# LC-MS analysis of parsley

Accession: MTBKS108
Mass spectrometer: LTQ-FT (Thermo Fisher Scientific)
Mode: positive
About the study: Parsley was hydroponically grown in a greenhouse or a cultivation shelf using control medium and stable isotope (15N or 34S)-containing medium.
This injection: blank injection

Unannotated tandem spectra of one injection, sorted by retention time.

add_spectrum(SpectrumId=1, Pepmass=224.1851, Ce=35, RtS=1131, peak_list=[(178.1472,5),(182.8582,79),(200.7745,6),(205.9769,7),(207.0792,100),(208.0762,57),(210.0382,5)])

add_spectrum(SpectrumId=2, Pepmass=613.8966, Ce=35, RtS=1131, peak_list=[(355.0563,81),(357.0651,39),(524.1953,69),(567.9051,49),(596.4963,100)])

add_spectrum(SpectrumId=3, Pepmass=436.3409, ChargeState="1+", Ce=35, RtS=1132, peak_list=[(390.9613,20),(391.9793,100),(419.0852,23)])

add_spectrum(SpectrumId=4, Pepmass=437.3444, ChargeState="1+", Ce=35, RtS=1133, peak_list=[(390.9793,22),(392.0337,100),(395.7439,4)])

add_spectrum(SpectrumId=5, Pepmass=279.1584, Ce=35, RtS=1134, peak_list=[(149.0174,34),(167.0065,6),(204.8417,100),(232.9668,5),(238.0425,8),(261.1343,11)])

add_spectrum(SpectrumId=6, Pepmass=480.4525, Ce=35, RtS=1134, peak_list=[(283.1117,67),(335.8000,42),(364.8519,60),(407.1815,37),(412.0883,78),(421.2140,28),(443.9763,18),(462.0704,100),(463.8322,92)])

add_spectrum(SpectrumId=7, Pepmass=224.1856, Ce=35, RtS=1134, peak_list=[(178.0318,7),(182.9332,83),(206.0854,11),(207.0575,100),(207.9888,67),(210.0750,4)])

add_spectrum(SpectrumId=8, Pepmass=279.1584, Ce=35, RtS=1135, peak_list=[(148.9186,35),(167.0138,10),(204.8344,100),(232.9728,11),(237.9318,11),(243.1541,5),(260.9761,15)])

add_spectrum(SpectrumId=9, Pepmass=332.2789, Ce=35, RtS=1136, peak_list=[(116.0941,24),(153.0241,12),(164.1262,9),(172.0250,13),(189.0466,15),(240.9195,14),(254.2444,6),(255.9580,27),(268.9443,19),(273.0587,41),(286.2157,27),(287.2775,58),(289.6895,34),(290.8771,100),(296.2314,24),(296.9122,28),(308.7790,33)])

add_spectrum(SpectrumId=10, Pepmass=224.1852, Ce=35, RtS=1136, peak_list=[(178.0106,6),(182.9353,91),(205.9791,8),(207.0594,100),(208.0683,47),(210.0735,6)])

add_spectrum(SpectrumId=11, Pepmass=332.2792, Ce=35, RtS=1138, peak_list=[(96.8788,6),(135.1208,15),(206.1489,5),(245.2875,7),(255.2332,5),(255.9474,10),(268.9705,24),(286.9821,65),(289.9352,5),(290.9832,42),(292.0920,8),(297.1994,14),(298.2390,7),(301.7495,10),(313.8276,100),(314.7731,9)])

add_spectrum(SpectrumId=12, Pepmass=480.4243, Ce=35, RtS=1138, peak_list=[(178.8923,34),(346.2133,21),(393.3322,17),(422.2399,26),(437.1120,36),(443.9347,41),(463.2334,100),(464.8392,19)])
